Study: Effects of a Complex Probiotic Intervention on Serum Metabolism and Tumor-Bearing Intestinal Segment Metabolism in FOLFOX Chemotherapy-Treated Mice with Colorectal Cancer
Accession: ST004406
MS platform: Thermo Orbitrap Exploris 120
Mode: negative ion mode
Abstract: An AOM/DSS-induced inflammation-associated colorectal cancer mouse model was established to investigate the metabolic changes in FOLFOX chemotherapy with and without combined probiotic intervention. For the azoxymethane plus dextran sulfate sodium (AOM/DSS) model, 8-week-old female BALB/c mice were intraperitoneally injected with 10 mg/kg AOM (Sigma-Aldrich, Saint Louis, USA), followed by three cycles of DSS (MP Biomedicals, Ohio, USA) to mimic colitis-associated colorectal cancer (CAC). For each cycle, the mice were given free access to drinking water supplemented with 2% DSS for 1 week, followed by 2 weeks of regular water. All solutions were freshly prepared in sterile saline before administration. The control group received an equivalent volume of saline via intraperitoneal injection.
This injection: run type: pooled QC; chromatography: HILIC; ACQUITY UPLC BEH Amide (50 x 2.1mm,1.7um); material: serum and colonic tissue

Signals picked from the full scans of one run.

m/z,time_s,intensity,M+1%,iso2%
99.008,276,2.3e4,-,-
155.035,276,2.2e4,-,-
88.988,276,9.7e5,-,-
101.024,276,5.8e5,6,-
117.019,276,1.5e5,-,-
196.994,276,1.1e5,-,-
896.901,276,1.0e5,109,-
147.029,276,9.8e4,-,-
239.039,276,9.6e4,-,-
96.960,276,9.0e4,-,-
101.981,276,5.7e4,-,-
899.878,276,4.5e4,90,-
968.022,276,4.4e4,-,-
283.256,276,3.7e4,-,-
178.983,276,3.6e4,-,-
373.042,276,3.1e4,-,-
299.005,276,2.8e4,-,-
154.975,276,2.8e4,-,-
846.378,276,2.4e4,105,-
191.055,276,2.2e4,-,-
804.320,277,3.2e5,78,-
195.050,277,1.0e5,-,-
305.000,277,3.8e4,-,-
1088.275,277,3.5e4,-,-
163.024,277,3.2e4,-,-
302.146,277,3.2e4,-,-
815.311,277,3.1e4,-,-
870.618,277,2.9e4,-,-
382.976,277,2.1e4,-,-
870.919,277,2.0e4,-,-
1088.898,278,4.9e4,-,-
242.079,278,4.1e4,-,-
1089.023,278,4.1e4,-,-
161.009,278,3.6e4,-,-
141.016,279,8.5e5,-,-
340.930,279,8.0e4,-,-
967.689,279,6.6e4,-,-
967.466,279,4.7e4,-,-
967.912,279,4.3e4,-,-
149.046,279,3.1e4,-,-
181.014,279,2.9e4,-,-
306.856,279,2.8e4,-,-
274.140,280,5.9e4,-,-
1088.650,280,5.5e4,66,-
870.819,280,4.1e4,-,-
1090.781,280,2.5e4,-,-
968.135,280,2.4e4,-,-
967.577,280,6.1e4,-,-
1088.525,280,4.0e4,-,-
871.121,280,2.5e4,-,-
967.355,281,3.7e4,-,-
202.026,281,2.3e4,-,-
235.959,281,2.0e4,-,-
824.250,282,7.6e4,74,-
967.800,282,7.4e4,-,-
870.720,282,2.5e4,-,-
1088.775,283,5.8e4,-,-
236.065,283,3.1e4,-,-
254.015,283,3.0e4,-,-
239.016,283,2.4e4,-,-
378.962,283,2.2e4,-,-
87.008,284,3.6e4,-,-
305.022,284,2.8e4,-,-
425.080,284,7.7e4,17,-
368.058,284,2.2e4,-,-
133.014,285,9.8e5,-,-
141.016,285,8.0e5,-,-
88.988,285,5.8e5,-,-
154.062,285,3.0e5,-,-
611.143,285,5.0e4,29,-
205.035,285,4.4e4,-,-
960.968,285,2.7e4,74,-
365.041,287,9.0e4,-,-
1088.401,287,4.3e4,-,-
305.068,287,2.1e4,-,-
193.023,288,7.1e4,-,-
293.996,288,4.1e4,-,-
171.066,288,2.0e4,-,-
270.002,289,3.8e4,-,-
294.993,290,1.4e5,10,-
213.085,290,5.8e4,-,-
178.972,290,2.4e4,-,-
191.010,290,2.1e4,-,-
111.008,291,1.3e5,-,-
305.047,291,3.0e4,-,-
1088.525,291,4.5e4,-,-
216.059,291,4.2e4,-,-
155.065,291,2.0e4,-,-
131.082,292,2.0e5,8,-
141.016,293,7.0e5,-,-
255.107,293,8.3e4,11,-
258.081,293,4.3e4,-,-
118.998,293,2.7e4,-,-
145.098,294,4.1e5,-,-
173.104,294,3.4e5,6,-
369.096,294,2.2e4,-,-
96.969,295,1.2e5,-,-
348.041,295,6.2e4,-,-
320.047,295,5.5e4,-,-
293.062,295,2.3e4,-,-
299.169,295,2.1e4,-,-
78.959,295,2.0e4,-,-
265.056,296,2.5e4,-,-
319.062,297,1.1e5,-,-
230.075,297,9.7e4,13,-
278.999,297,6.1e4,-,-
341.191,297,2.5e4,-,-
156.001,297,2.0e4,-,-
242.051,297,3.5e4,-,-
145.098,298,5.4e5,7,-
330.031,298,7.9e4,-,-
279.996,298,4.1e4,-,-
313.185,298,3.7e4,-,-
385.933,298,3.4e4,-,-
328.027,298,2.1e4,-,-
398.123,299,1.1e5,18,-
307.150,299,8.8e4,-,-
356.171,299,6.5e4,-,-
496.159,299,2.6e4,-,-
469.160,299,2.6e4,-,-
278.000,300,5.4e5,-,-
870.819,300,3.1e4,-,-
243.075,300,2.0e4,-,-
141.016,301,6.3e5,-,-
174.947,302,3.8e4,-,-
355.977,303,2.4e5,19,10
373.897,303,1.1e5,-,-
433.954,303,4.8e4,-,-
296.919,303,2.6e4,-,-
451.874,303,2.4e4,-,-
326.966,303,2.2e4,-,-
295.919,304,1.3e5,-,-
244.960,304,4.3e4,-,-
249.986,304,3.2e4,-,-
133.014,305,5.1e5,-,-
247.989,305,4.0e5,-,-
227.101,305,1.1e5,-,-
307.956,305,5.7e4,-,-
403.944,305,5.6e4,-,-
325.966,306,1.4e5,-,-
248.988,306,4.6e4,-,-
157.087,306,2.2e4,-,-
316.925,306,2.1e4,-,-
229.979,306,2.3e4,-,-
227.004,308,9.0e4,-,-
173.957,308,8.6e4,-,-
166.983,309,1.2e5,-,-
374.895,309,2.5e4,-,-
313.930,309,1.9e6,-,-
141.016,309,6.6e5,-,-
391.907,309,5.4e5,24,14
88.988,309,3.4e5,-,-
314.929,309,3.4e5,-,-
236.952,309,2.9e5,15,4
315.926,309,2.0e5,-,-
116.928,309,1.9e5,-,-
237.950,309,1.7e5,-,-
292.891,309,1.5e5,-,-
82.954,309,7.4e4,-,-
274.879,309,7.3e4,-,-
233.924,309,6.5e4,-,-
237.870,309,6.4e4,-,-
234.871,309,6.3e4,-,-
174.954,309,5.6e4,-,-
234.921,309,4.6e4,-,-
126.905,309,4.5e4,-,-
242.872,309,4.2e4,-,-
90.027,309,3.8e4,-,-
283.256,309,3.7e4,-,-
256.960,309,3.5e4,-,-
293.890,309,3.2e4,-,-
176.895,309,2.9e4,-,-
234.913,309,2.9e4,-,-
84.951,309,2.6e4,-,-
316.847,309,2.5e4,-,-
110.024,309,2.0e4,-,-
172.957,310,8.7e5,-,-
232.924,310,4.1e5,-,-
195.905,310,3.2e5,9,4
273.882,310,1.7e5,-,-
196.903,310,1.1e5,-,-
310.901,310,9.0e4,-,-
469.884,310,8.4e4,30,18
154.947,310,7.0e4,-,-
370.868,310,5.2e4,26,-
351.859,310,4.5e4,-,-
309.855,310,3.3e4,-,-
352.856,310,3.2e4,-,-
318.847,310,2.5e4,-,-
396.864,310,2.5e4,-,-
284.919,311,4.6e4,30,-
239.871,311,3.9e4,-,-
236.870,311,3.7e4,-,-
467.140,311,2.0e4,-,-
141.017,312,6.0e5,-,-
232.978,312,1.2e5,-,-
192.911,312,1.0e5,-,-
240.870,312,9.5e4,-,-
238.869,312,7.1e4,-,-
286.911,312,4.4e4,-,-
254.960,312,3.7e4,-,-
292.945,312,3.7e4,-,-
304.927,312,3.4e4,-,-
350.860,312,1.7e5,-,-
208.934,312,1.2e5,-,-
372.970,312,6.5e4,-,-
444.903,312,4.4e4,-,-
256.919,312,3.4e4,-,-
348.934,312,2.2e4,-,-
117.928,312,2.0e4,-,-
340.930,313,7.0e4,-,-
428.837,313,3.6e4,37,39
390.832,313,3.1e4,-,-
311.855,313,2.5e4,-,-
360.933,313,2.2e4,-,-
384.833,313,2.1e4,-,-
288.908,313,2.1e4,-,-
387.832,313,2.0e4,-,-
885.547,314,5.0e4,54,18
312.856,314,4.0e4,-,-
334.896,314,3.6e4,-,-
311.901,314,2.1e4,-,-
338.895,315,2.4e4,-,-
294.887,315,2.0e4,-,-
210.931,316,4.8e4,-,-
388.831,317,2.0e4,-,-
337.897,318,3.1e4,-,-
522.885,324,2.2e4,-,-
141.017,325,4.0e5,-,-
141.017,328,3.8e5,-,-
538.860,328,2.9e4,-,-
254.881,330,2.3e4,-,-
252.884,332,2.3e4,-,-
94.980,333,1.6e5,-,-
418.901,333,6.2e4,-,-
434.874,336,3.2e4,-,-
272.882,336,8.3e5,-,-
270.888,336,5.5e4,-,-
112.988,341,1.3e5,-,-
116.928,342,9.3e4,-,-
141.017,343,3.4e5,-,-
119.017,358,4.3e5,-,-
